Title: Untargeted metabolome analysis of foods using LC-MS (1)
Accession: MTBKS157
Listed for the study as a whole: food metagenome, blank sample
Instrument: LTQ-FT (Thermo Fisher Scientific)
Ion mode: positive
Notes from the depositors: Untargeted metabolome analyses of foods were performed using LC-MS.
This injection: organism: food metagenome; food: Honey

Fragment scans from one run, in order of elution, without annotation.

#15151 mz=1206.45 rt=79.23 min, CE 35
1015.552 -- 19
1070.171 -- 24
1076.209 -- 29
1117.250 -- 25
1158.550 -- 100
1182.258 -- 19
1184.694 -- 19
1187.904 -- 48
1188.583 -- 23
1190.153 -- 24

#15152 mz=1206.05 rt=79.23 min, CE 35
1020.711 -- 97
1158.190 -- 100
1159.377 -- 82
1187.661 -- 52

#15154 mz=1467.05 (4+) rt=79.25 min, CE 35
1887.642 -- 18
1942.534 -- 18
1947.139 -- 40
1970.055 -- 60
1973.442 -- 27
1977.437 -- 19
1981.164 -- 34
1991.487 -- 16
1993.209 -- 29
1995.601 -- 100

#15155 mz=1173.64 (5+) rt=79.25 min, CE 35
1901.684 -- 15
1931.483 -- 24
1933.136 -- 16
1936.255 -- 39
1940.701 -- 18
1954.185 -- 61
1960.863 -- 16
1966.954 -- 21
1989.106 -- 100
1999.021 -- 33

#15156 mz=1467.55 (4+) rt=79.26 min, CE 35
1824.975 -- 71
1947.148 -- 98
1947.939 -- 29
1955.030 -- 47
1960.504 -- 100
1984.881 -- 27
1987.097 -- 27
1993.555 -- 46
1996.547 -- 49
1998.727 -- 32

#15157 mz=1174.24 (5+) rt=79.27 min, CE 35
1126.383 -- 23
1155.631 -- 100
1279.514 -- 22
1407.671 -- 62
1777.790 -- 22
1883.685 -- 65
1905.009 -- 39
1930.772 -- 28
1953.652 -- 64
1985.738 -- 65

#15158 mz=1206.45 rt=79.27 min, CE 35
1064.657 -- 15
1089.542 -- 10
1158.398 -- 18
1184.276 -- 24
1187.794 -- 100

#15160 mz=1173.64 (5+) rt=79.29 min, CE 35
1865.819 -- 21
1909.611 -- 28
1932.256 -- 12
1934.506 -- 14
1950.777 -- 12
1960.423 -- 100
1972.388 -- 65
1993.414 -- 13
1994.597 -- 17
1995.301 -- 27

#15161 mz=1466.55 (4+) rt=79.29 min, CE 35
1931.027 -- 17
1966.469 -- 23
1971.723 -- 21
1977.445 -- 20
1979.813 -- 15
1987.546 -- 14
1991.404 -- 10
1996.168 -- 100
1998.276 -- 10
1999.201 -- 18

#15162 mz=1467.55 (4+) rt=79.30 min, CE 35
1775.388 -- 24
1907.370 -- 53
1945.346 -- 20
1952.412 -- 44
1955.905 -- 20
1958.852 -- 100
1964.584 -- 60
1983.236 -- 21
1984.991 -- 19
1989.213 -- 20

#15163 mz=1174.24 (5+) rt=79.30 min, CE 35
1155.656 -- 100
1407.560 -- 40
1879.759 -- 28
1913.575 -- 35
1955.469 -- 36
1967.306 -- 24
1971.374 -- 27
1992.241 -- 27
1998.552 -- 38
1999.629 -- 27

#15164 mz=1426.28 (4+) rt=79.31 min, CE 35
1853.619 -- 14
1889.283 -- 11
1924.322 -- 9
1932.851 -- 10
1978.076 -- 8
1981.779 -- 12
1982.588 -- 12
1983.426 -- 11
1989.191 -- 100
1991.787 -- 50

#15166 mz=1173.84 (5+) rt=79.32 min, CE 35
1155.421 -- 68
1879.874 -- 39
1959.260 -- 35
1962.451 -- 30
1968.184 -- 45
1975.765 -- 27
1978.738 -- 28
1982.891 -- 31
1991.398 -- 26
1997.279 -- 100

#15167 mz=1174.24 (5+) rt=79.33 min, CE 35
1126.255 -- 30
1155.634 -- 100
1407.657 -- 55
1911.201 -- 31
1927.817 -- 40
1953.519 -- 32
1958.256 -- 81
1967.167 -- 44
1986.591 -- 72
1991.270 -- 26

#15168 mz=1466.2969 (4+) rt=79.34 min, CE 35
1904.100 -- 77
1920.084 -- 23
1945.847 -- 25
1950.487 -- 25
1980.323 -- 78
1981.468 -- 49
1987.127 -- 100
1992.080 -- 56
1994.803 -- 63
1999.403 -- 30

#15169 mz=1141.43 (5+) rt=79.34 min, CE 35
1897.240 -- 12
1927.465 -- 100
1937.506 -- 44
1938.538 -- 18
1962.608 -- 18
1975.544 -- 35
1977.538 -- 15
1991.569 -- 50
1997.711 -- 74
1998.328 -- 16

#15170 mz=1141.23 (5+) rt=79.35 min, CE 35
1856.970 -- 25
1919.073 -- 57
1924.943 -- 35
1954.393 -- 34
1955.557 -- 100
1957.003 -- 51
1971.978 -- 88
1978.168 -- 35
1980.258 -- 31
1989.667 -- 59

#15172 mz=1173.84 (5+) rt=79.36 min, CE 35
1906.254 -- 13
1922.166 -- 17
1948.922 -- 13
1952.607 -- 19
1957.765 -- 14
1965.170 -- 13
1972.263 -- 100
1987.244 -- 30
1987.889 -- 25
1989.673 -- 9

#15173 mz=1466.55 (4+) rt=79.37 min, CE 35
1803.492 -- 22
1872.177 -- 21
1900.458 -- 23
1953.170 -- 51
1959.868 -- 29
1982.077 -- 23
1989.188 -- 35
1990.699 -- 55
1991.430 -- 100
1993.769 -- 31

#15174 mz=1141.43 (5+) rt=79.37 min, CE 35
1366.748 -- 14
1776.986 -- 13
1929.861 -- 28
1937.982 -- 22
1963.179 -- 29
1970.200 -- 35
1979.793 -- 12
1982.799 -- 14
1988.333 -- 28
1996.108 -- 100

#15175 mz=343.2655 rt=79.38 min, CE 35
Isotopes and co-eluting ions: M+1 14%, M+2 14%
307.186 -- 3
325.263 -- 100

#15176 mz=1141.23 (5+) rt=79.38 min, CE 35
1708.103 -- 100
1832.504 -- 53
1908.587 -- 55
1934.809 -- 53
1947.854 -- 32
1951.404 -- 71
1964.042 -- 54
1980.193 -- 57
1993.211 -- 49
1995.623 -- 88

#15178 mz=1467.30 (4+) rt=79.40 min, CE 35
1917.341 -- 57
1919.060 -- 8
1940.267 -- 9
1976.265 -- 41
1982.110 -- 28
1986.044 -- 29
1993.039 -- 41
1995.798 -- 96
1996.973 -- 100
1999.738 -- 11

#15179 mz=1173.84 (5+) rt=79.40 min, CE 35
1833.611 -- 10
1902.536 -- 100
1920.058 -- 20
1928.809 -- 19
1951.488 -- 16
1955.356 -- 38
1956.416 -- 18
1970.742 -- 12
1977.729 -- 20
1987.573 -- 31

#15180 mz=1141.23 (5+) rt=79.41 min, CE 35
1122.941 -- 18
1820.602 -- 94
1927.262 -- 36
1948.954 -- 20
1964.623 -- 100
1965.540 -- 37
1972.206 -- 33
1975.015 -- 25
1981.906 -- 27
1995.413 -- 42

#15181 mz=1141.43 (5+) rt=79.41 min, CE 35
1780.399 -- 36
1898.180 -- 29
1956.100 -- 91
1967.740 -- 96
1969.362 -- 45
1971.737 -- 83
1975.926 -- 39
1980.595 -- 19
1992.916 -- 48
1999.241 -- 100

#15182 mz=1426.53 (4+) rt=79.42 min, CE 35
1930.892 -- 41
1941.489 -- 88
1943.711 -- 50
1957.631 -- 100
1964.998 -- 92
1966.850 -- 46
1983.798 -- 73
1989.814 -- 91
1993.703 -- 65
1995.747 -- 42

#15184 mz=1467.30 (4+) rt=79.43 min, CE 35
1911.345 -- 100
1939.843 -- 7
1950.743 -- 34
1958.755 -- 14
1965.343 -- 16
1968.847 -- 12
1971.001 -- 8
1978.923 -- 13
1981.394 -- 7
1989.706 -- 30

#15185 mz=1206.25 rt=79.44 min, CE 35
934.529 -- 71
1014.352 -- 100
1020.144 -- 76
1070.088 -- 89
1158.287 -- 87

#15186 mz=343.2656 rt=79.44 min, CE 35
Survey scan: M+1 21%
307.364 -- 3
325.249 -- 100

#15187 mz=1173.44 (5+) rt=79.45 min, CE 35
1871.804 -- 17
1904.877 -- 32
1912.811 -- 33
1943.392 -- 32
1952.630 -- 100
1961.672 -- 34
1971.828 -- 20
1979.777 -- 16
1989.268 -- 62
1995.285 -- 28

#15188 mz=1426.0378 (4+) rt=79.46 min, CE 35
1907.275 -- 30
1918.593 -- 18
1935.302 -- 9
1960.241 -- 35
1961.306 -- 11
1962.288 -- 8
1963.003 -- 16
1965.456 -- 100
1968.295 -- 12
1987.635 -- 15

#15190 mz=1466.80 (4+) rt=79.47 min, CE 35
1881.232 -- 44
1903.726 -- 17
1912.759 -- 16
1944.016 -- 26
1962.779 -- 100
1966.070 -- 16
1971.827 -- 46
1981.286 -- 25
1982.391 -- 17
1993.889 -- 88

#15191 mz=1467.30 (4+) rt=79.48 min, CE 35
1897.896 -- 45
1908.948 -- 11
1928.911 -- 12
1939.174 -- 8
1952.282 -- 100
1969.979 -- 10
1971.268 -- 28
1986.686 -- 15
1994.025 -- 25
1997.009 -- 64

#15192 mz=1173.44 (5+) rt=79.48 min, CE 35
1875.095 -- 23
1886.532 -- 19
1897.784 -- 66
1940.018 -- 35
1955.231 -- 23
1966.784 -- 51
1968.137 -- 27
1973.705 -- 19
1979.192 -- 23
1983.008 -- 100

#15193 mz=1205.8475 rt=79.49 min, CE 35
896.524 -- 20
900.420 -- 33
915.793 -- 18
1042.305 -- 31
1158.260 -- 55
1184.351 -- 28
1187.673 -- 100
1191.828 -- 15

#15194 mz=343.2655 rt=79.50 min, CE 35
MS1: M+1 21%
307.252 -- 4
325.248 -- 100

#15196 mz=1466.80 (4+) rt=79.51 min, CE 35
1923.815 -- 23
1944.869 -- 100
1952.799 -- 67
1956.319 -- 21
1957.722 -- 23
1976.523 -- 22
1982.133 -- 20
1987.105 -- 57
1988.749 -- 29
1999.717 -- 58

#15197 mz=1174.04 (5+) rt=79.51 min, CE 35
1126.111 -- 34
1155.545 -- 56
1407.505 -- 56
1864.665 -- 20
1931.164 -- 37
1937.281 -- 19
1954.105 -- 100
1964.842 -- 28
1966.135 -- 20
1993.916 -- 84

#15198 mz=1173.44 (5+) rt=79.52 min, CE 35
1857.975 -- 37
1923.661 -- 35
1925.031 -- 59
1941.207 -- 68
1950.273 -- 19
1973.899 -- 44
1974.635 -- 18
1977.941 -- 44
1984.215 -- 57
1998.763 -- 100

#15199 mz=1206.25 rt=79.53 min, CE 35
987.249 -- 38
996.281 -- 30
1002.271 -- 50
1011.160 -- 84
1048.308 -- 27
1080.641 -- 46
1082.140 -- 43
1184.526 -- 87
1187.677 -- 100
1188.375 -- 68

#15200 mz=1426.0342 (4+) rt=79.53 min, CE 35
1774.334 -- 28
1875.505 -- 45
1899.174 -- 24
1934.817 -- 21
1956.411 -- 22
1963.675 -- 49
1967.430 -- 66
1989.464 -- 81
1990.436 -- 81
1995.127 -- 100

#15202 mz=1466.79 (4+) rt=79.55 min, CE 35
1917.050 -- 20
1945.888 -- 23
1969.903 -- 31
1973.072 -- 28
1981.225 -- 46
1985.002 -- 57
1987.691 -- 100
1990.911 -- 52
1991.743 -- 83
1997.113 -- 53

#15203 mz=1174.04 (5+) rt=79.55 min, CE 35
1126.484 -- 13
1155.523 -- 29
1307.884 -- 12
1407.536 -- 31
1930.743 -- 11
1932.078 -- 45
1940.105 -- 15
1975.384 -- 76
1981.003 -- 12
1999.524 -- 100

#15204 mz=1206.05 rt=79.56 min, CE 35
723.611 -- 100
1063.956 -- 83
1183.135 -- 24
1188.106 -- 55
1192.496 -- 20

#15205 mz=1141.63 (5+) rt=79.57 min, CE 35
1123.197 -- 21
1238.911 -- 12
1366.878 -- 23
1918.753 -- 16
1942.538 -- 31
1948.038 -- 18
1990.856 -- 32
1992.041 -- 64
1996.196 -- 24
1999.078 -- 100

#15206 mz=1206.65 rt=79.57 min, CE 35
924.806 -- 19
1020.517 -- 10
1070.268 -- 16
1082.750 -- 16
1083.531 -- 14
1089.469 -- 14
1158.749 -- 48
1182.445 -- 10
1188.303 -- 100

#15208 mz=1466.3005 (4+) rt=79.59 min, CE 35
1878.823 -- 20
1912.180 -- 33
1914.999 -- 92
1933.497 -- 100
1937.166 -- 51
1937.919 -- 57
1949.147 -- 21
1963.096 -- 30
1974.321 -- 41
1982.681 -- 14

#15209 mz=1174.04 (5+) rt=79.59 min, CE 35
1126.182 -- 27
1155.470 -- 100
1279.347 -- 28
1407.448 -- 41
1846.189 -- 55
1933.753 -- 23
1964.238 -- 35
1989.112 -- 34
1990.547 -- 30
1998.597 -- 49

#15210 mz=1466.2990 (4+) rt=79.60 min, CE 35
1836.596 -- 13
1855.109 -- 48
1935.091 -- 41
1948.888 -- 100
1972.662 -- 84
1973.815 -- 12
1983.903 -- 28
1990.561 -- 24
1991.373 -- 63
1993.402 -- 50

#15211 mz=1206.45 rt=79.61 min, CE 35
382.095 -- 14
964.979 -- 14
976.844 -- 17
1052.527 -- 11
1070.332 -- 39
1158.520 -- 36
1182.441 -- 33
1187.791 -- 100
1188.419 -- 15
1190.193 -- 11

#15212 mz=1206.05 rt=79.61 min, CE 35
908.972 -- 57
1161.046 -- 100

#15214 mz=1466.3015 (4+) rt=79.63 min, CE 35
1928.328 -- 23
1933.067 -- 74
1949.602 -- 59
1952.077 -- 20
1957.411 -- 100
1964.579 -- 24
1982.096 -- 36
1992.276 -- 59
1994.320 -- 36
1999.065 -- 55

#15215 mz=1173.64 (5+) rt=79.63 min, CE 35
1919.655 -- 30
1921.042 -- 46
1928.080 -- 42
1952.901 -- 30
1956.382 -- 19
1958.795 -- 23
1961.135 -- 100
1982.476 -- 40
1992.427 -- 54
1996.533 -- 77

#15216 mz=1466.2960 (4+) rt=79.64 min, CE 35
1904.913 -- 23
1936.026 -- 54
1940.590 -- 17
1954.032 -- 23
1963.069 -- 19
1969.855 -- 42
1980.925 -- 27
1993.462 -- 87
1995.210 -- 100
1996.463 -- 22

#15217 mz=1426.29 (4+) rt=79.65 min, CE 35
1849.875 -- 43
1862.646 -- 30
1882.917 -- 100
1933.955 -- 36
1944.909 -- 68
1947.122 -- 29
1948.748 -- 52
1977.350 -- 42
1989.758 -- 26
1996.687 -- 79

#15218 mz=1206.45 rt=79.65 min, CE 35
1157.989 -- 11
1158.903 -- 9
1182.427 -- 11
1184.553 -- 20
1187.795 -- 100

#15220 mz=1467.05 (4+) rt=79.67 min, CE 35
1845.665 -- 27
1848.892 -- 43
1858.775 -- 12
1898.601 -- 11
1960.136 -- 12
1978.865 -- 25
1985.261 -- 100
1993.851 -- 19
1997.875 -- 23
1998.786 -- 47

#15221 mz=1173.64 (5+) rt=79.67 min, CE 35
1854.687 -- 17
1856.632 -- 26
1870.185 -- 14
1906.336 -- 8
1948.360 -- 13
1968.849 -- 47
1984.084 -- 97
1989.725 -- 100
1993.610 -- 58
1999.993 -- 9

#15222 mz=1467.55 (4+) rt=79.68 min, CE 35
1887.720 -- 25
1903.499 -- 25
1905.692 -- 100
1939.672 -- 35
1944.479 -- 18
1956.999 -- 18
1961.511 -- 27
1978.533 -- 62
1985.884 -- 16
1998.453 -- 36
